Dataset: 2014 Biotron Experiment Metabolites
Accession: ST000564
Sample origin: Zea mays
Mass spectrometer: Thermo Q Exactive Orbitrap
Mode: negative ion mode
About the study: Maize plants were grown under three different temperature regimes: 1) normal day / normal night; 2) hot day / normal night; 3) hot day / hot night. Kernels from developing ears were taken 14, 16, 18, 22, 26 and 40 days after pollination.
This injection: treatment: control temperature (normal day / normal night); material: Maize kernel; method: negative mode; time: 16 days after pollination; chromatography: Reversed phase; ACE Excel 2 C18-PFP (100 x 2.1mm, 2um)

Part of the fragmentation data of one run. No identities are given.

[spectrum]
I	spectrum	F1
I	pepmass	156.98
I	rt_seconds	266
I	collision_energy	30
ProductMz, Int.
88.9877, 100
84.9902, 35
60.9924, 10
89.0240, 5

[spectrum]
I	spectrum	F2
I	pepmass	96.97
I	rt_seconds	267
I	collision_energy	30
ProductMz, Int.
78.9585, 100
96.9694, 19

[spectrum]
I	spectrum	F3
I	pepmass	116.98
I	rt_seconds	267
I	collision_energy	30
ProductMz, Int.
73.0288, 100
59.0131, 41
116.9825, 39
60.9923, 21
99.9254, 9
72.0083, 7
99.0085, 6
74.0241, 5
71.0457, 5
71.0133, 4
96.8624, 4

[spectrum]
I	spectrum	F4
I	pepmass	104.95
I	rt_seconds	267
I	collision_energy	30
ProductMz, Int.
84.2978, 100

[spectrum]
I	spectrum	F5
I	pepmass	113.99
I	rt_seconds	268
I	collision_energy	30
ProductMz, Int.
68.9951, 100
84.9904, 6

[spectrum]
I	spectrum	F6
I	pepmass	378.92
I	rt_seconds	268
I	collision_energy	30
ProductMz, Int.
174.9560, 100
146.9613, 7

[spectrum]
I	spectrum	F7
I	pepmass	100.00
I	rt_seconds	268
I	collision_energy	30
ProductMz, Int.
100.0037, 100
72.9925, 59
78.9585, 5
71.0131, 5
80.9630, 4
55.0180, 4
54.9637, 3

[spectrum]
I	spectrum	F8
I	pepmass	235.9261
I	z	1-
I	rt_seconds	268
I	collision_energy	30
ProductMz, Int.
102.9567, 100
166.9251, 28
121.1156, 18
59.0721, 18
110.0897, 17
92.1020, 17
217.9287, 17
141.0007, 17

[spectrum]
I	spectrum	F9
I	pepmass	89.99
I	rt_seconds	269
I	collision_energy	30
ProductMz, Int.
60.9925, 100
89.9912, 4
61.9958, 3

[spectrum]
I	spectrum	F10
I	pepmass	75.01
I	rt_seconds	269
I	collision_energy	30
ProductMz, Int.
75.0081, 100
72.9926, 2
50.9511, 1
61.7530, 1
64.1981, 1

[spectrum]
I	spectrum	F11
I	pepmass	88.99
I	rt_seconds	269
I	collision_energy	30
ProductMz, Int.
60.9924, 100
88.9877, 72

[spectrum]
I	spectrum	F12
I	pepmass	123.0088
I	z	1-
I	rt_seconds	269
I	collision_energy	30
ProductMz, Int.
123.0092, 100
95.0135, 54
94.9803, 11

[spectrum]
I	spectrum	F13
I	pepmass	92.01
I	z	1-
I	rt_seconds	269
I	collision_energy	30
ProductMz, Int.
65.0139, 100
62.9967, 23
72.9926, 18

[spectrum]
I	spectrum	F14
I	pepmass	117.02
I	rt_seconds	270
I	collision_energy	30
ProductMz, Int.
73.0289, 100
59.0131, 30
117.0198, 29
60.9923, 27
99.0084, 8
99.9258, 7
71.0133, 5
80.0168, 4
66.0891, 3

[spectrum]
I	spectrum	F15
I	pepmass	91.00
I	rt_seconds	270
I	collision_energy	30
ProductMz, Int.
89.0527, 100
67.3975, 99
50.4989, 87
50.5374, 84

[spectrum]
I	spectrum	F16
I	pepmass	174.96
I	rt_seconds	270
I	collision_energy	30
ProductMz, Int.
146.9613, 100
118.9660, 11

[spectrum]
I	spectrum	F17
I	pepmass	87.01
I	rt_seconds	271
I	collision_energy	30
ProductMz, Int.
87.0083, 100
59.0128, 3
84.6109, 2
54.7494, 2

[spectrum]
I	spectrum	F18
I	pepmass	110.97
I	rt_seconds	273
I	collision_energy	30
ProductMz, Int.
68.0136, 100
66.9937, 83

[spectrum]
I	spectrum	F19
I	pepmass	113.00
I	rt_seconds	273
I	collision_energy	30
ProductMz, Int.
68.9951, 100
84.9904, 5
112.9991, 4

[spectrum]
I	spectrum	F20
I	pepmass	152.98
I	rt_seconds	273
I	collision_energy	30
ProductMz, Int.
108.9887, 100
152.9777, 23
64.9983, 17
108.9683, 7
98.9839, 6

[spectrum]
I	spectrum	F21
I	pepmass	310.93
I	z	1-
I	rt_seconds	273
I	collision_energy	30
ProductMz, Int.
174.9560, 100
146.9612, 18

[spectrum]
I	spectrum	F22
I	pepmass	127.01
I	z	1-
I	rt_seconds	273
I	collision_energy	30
ProductMz, Int.
82.9889, 100
114.9512, 5
98.9838, 4
99.0089, 3

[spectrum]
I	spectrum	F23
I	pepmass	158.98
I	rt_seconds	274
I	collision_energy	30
ProductMz, Int.
130.9838, 100
102.9884, 23
131.9849, 13
84.9902, 6
88.9874, 6
90.9916, 5
89.9910, 4
78.9585, 4
97.0293, 3

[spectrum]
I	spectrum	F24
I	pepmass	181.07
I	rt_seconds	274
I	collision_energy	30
ProductMz, Int.
112.9855, 100
136.9835, 79
181.0721, 17
92.9933, 16
92.9197, 12
136.9099, 9
86.9858, 8
101.0240, 6
89.0241, 5
59.0131, 5
71.0133, 5
68.9948, 4

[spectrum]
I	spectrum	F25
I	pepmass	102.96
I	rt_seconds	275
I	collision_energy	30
ProductMz, Int.
59.0130, 100
74.0238, 27
74.9611, 26
75.0084, 22
81.0214, 21

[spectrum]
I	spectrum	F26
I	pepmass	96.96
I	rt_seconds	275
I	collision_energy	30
ProductMz, Int.
78.9585, 100
96.9599, 32

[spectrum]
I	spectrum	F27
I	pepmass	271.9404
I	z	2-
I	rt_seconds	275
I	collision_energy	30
ProductMz, Int.
111.0197, 100
78.9584, 88
204.9019, 40
204.0873, 14
352.8965, 13
180.9221, 13
146.0457, 13
300.8205, 12
391.4836, 10
132.6093, 10
224.9135, 10
144.7263, 10
57.6832, 10
202.0579, 9
222.0582, 9
114.0425, 9
98.6857, 9
158.9504, 9
186.2863, 9
60.9512, 9
64.9099, 8
69.4997, 8

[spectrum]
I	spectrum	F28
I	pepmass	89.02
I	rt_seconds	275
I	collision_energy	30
ProductMz, Int.
60.9925, 100
89.0239, 4

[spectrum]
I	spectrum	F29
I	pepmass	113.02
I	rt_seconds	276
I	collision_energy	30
ProductMz, Int.
68.9951, 100
84.9902, 5

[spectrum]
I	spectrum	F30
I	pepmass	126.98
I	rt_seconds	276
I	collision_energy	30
ProductMz, Int.
82.9889, 100
126.9795, 15
114.9516, 14
99.0085, 3

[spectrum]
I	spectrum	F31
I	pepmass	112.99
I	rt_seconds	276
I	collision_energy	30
ProductMz, Int.
68.9951, 100
112.9861, 6
84.9899, 5

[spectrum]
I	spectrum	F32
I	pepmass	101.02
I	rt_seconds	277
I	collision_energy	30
ProductMz, Int.
72.9925, 100
73.0285, 18
68.9666, 10

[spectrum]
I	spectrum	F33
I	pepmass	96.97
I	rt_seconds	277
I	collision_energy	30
ProductMz, Int.
78.9585, 100
96.9694, 20

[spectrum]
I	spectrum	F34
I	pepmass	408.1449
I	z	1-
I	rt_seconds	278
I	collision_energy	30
ProductMz, Int.
143.0465, 100
128.0353, 39
271.2868, 21
82.0784, 18

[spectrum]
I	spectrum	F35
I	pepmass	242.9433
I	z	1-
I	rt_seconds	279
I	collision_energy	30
ProductMz, Int.
174.9561, 100
146.9613, 84
170.9214, 6

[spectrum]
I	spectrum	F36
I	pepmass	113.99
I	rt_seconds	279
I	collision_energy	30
ProductMz, Int.
68.9950, 100
84.9903, 5

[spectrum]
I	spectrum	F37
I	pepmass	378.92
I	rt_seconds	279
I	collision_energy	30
ProductMz, Int.
174.9559, 100
146.9613, 9

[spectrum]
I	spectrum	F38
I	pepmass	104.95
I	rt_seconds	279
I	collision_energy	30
ProductMz, Int.
103.3676, 100
82.2117, 93
63.5399, 73
99.9923, 72
76.1266, 71

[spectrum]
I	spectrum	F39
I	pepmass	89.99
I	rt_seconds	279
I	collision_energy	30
ProductMz, Int.
60.9925, 100
89.9911, 5
61.9958, 3

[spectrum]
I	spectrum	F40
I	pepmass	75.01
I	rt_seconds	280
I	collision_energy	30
ProductMz, Int.
75.0081, 100
72.9926, 6
64.6134, 1
73.3933, 1

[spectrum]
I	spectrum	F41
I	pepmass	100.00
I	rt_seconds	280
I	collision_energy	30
ProductMz, Int.
100.0037, 100
72.9925, 59
71.0131, 7
55.0180, 5
80.9626, 5
73.0288, 5
78.9585, 4
74.8806, 3
81.9612, 3

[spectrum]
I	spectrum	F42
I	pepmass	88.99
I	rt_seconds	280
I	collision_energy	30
ProductMz, Int.
60.9924, 100
88.9877, 65

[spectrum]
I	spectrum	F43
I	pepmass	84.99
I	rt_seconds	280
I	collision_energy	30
ProductMz, Int.
52.9689, 100

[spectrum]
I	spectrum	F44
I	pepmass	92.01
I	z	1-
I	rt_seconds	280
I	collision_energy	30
ProductMz, Int.
65.0137, 100
62.9967, 29
51.9789, 18
62.9374, 17
89.9732, 16

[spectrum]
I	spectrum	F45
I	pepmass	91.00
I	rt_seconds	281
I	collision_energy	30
ProductMz, Int.
59.4025, 100
56.5433, 98

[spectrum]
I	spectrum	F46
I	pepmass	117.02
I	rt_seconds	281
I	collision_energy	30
ProductMz, Int.
73.0289, 100
60.9923, 34
117.0195, 27
59.0130, 22
99.9255, 20
99.0085, 9

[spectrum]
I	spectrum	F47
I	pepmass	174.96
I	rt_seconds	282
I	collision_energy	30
ProductMz, Int.
146.9613, 100
118.9663, 11
174.9560, 10

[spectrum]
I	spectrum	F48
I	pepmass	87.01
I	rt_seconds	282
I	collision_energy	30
ProductMz, Int.
87.0083, 100
59.0130, 5
60.1411, 2
78.9149, 2
58.4230, 2
62.1088, 2

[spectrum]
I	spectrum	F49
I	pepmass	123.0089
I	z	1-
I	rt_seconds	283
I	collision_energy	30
ProductMz, Int.
123.0092, 100
95.0133, 70
94.9803, 18
101.3208, 10
60.5032, 9
78.1309, 7

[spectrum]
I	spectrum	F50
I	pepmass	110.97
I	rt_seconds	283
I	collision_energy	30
ProductMz, Int.
67.0183, 100
83.0131, 78
66.9964, 76
68.0136, 65

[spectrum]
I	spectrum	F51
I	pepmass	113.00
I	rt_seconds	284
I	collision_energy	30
ProductMz, Int.
68.9951, 100
84.9903, 6
112.9993, 5

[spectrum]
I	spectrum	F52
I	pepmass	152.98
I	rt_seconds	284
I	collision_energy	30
ProductMz, Int.
108.9886, 100
152.9778, 21
64.9983, 16
108.9683, 6
98.9843, 5

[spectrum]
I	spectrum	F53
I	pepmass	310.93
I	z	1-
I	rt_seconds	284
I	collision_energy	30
ProductMz, Int.
174.9559, 100
146.9612, 23

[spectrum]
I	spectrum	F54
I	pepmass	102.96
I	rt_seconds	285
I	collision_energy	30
ProductMz, Int.
59.0130, 100
74.9611, 26
75.0029, 21
65.9978, 20
97.1155, 20

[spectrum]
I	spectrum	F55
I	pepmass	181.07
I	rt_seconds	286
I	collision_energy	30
ProductMz, Int.
112.9858, 100
136.9836, 74
92.9933, 17
181.0720, 13
92.9196, 9
86.9859, 8
136.9099, 7
101.0241, 6
71.0131, 5
59.0131, 4
68.9950, 4
89.0240, 4

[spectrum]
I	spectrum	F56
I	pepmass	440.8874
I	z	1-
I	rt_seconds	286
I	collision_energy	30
ProductMz, Int.
174.9561, 100
278.9048, 11
304.9136, 10
385.2956, 7
238.9153, 7
161.9906, 7

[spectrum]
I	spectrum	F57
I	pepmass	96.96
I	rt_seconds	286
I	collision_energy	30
ProductMz, Int.
78.9585, 100
96.9598, 32

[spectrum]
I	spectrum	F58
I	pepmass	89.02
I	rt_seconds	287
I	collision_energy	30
ProductMz, Int.
60.9925, 100
89.0239, 3

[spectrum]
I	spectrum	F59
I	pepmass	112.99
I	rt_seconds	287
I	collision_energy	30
ProductMz, Int.
68.9951, 100
84.9901, 7

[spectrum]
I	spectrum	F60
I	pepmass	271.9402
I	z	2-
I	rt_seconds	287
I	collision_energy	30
ProductMz, Int.
78.9584, 100
204.9029, 58
111.0197, 49
180.9210, 14
111.2814, 8
72.2726, 8
268.3731, 8
64.4606, 8
143.0360, 8
92.9127, 8
64.3971, 8
82.6111, 7

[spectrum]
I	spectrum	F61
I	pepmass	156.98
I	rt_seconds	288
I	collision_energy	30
ProductMz, Int.
88.9877, 100
84.9902, 35
60.9924, 10
89.0239, 4

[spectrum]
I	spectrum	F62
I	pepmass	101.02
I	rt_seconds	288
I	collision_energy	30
ProductMz, Int.
72.9925, 100
73.0286, 18
57.0338, 10
65.9979, 10
91.0521, 10

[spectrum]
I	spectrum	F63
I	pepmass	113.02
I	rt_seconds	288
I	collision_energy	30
ProductMz, Int.
68.9951, 100
84.9901, 5
